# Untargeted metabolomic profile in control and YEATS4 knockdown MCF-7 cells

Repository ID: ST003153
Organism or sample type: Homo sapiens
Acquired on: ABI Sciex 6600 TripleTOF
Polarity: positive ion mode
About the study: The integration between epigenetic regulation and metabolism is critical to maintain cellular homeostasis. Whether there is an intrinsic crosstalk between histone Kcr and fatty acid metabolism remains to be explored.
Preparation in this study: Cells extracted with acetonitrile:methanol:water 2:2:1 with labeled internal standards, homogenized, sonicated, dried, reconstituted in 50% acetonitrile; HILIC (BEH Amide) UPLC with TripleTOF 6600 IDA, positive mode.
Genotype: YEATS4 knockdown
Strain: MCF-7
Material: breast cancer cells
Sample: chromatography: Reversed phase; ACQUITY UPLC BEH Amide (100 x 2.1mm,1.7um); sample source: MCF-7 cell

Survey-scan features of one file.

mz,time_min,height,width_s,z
798.596,1.97,2.4e3,19,-
204.112,1.97,2.2e3,15,-
247.102,1.97,1.7e3,14,-
774.598,1.98,6.4e3,12,1
336.187,1.98,4.6e3,3,-
340.273,1.98,3.2e3,14,-
111.058,1.99,1.6e4,47,-
180.180,1.99,2.6e3,11,-
511.324,1.99,2.6e3,10,-
208.177,2.01,8.8e3,13,1
81.046,2.01,6.3e3,20,-
112.054,2.01,1.9e3,27,-
776.612,2.02,1.2e4,11,1
908.655,2.02,4.3e3,3,1
359.249,2.02,3.8e3,11,1
910.669,2.02,2.7e3,4,1
912.684,2.02,2.3e3,4,1
884.654,2.03,1.4e4,3,1
854.604,2.03,5.9e3,5,1
882.639,2.03,3.6e3,3,1
770.559,2.03,2.3e3,5,-
131.072,2.03,2.1e3,43,-
219.103,2.03,1.8e3,18,-
852.593,2.03,1.7e3,3,1
880.626,2.03,1.6e3,3,1
856.618,2.04,5.1e3,6,1
302.317,2.04,2.1e3,5,-
137.050,2.05,3.5e3,7,-
858.632,2.05,3.1e3,6,1
171.155,2.05,2.0e3,7,-
317.194,2.05,1.9e3,7,-
888.684,2.05,1.8e3,5,1
830.604,2.06,1.6e4,4,1
748.581,2.06,1.5e4,8,1
750.595,2.06,6.5e3,14,1
676.482,2.06,3.1e3,5,-
608.410,2.06,2.3e3,18,1
304.312,2.06,2.2e3,3,-
228.276,2.06,1.6e3,4,-
890.702,2.06,1.6e3,4,1
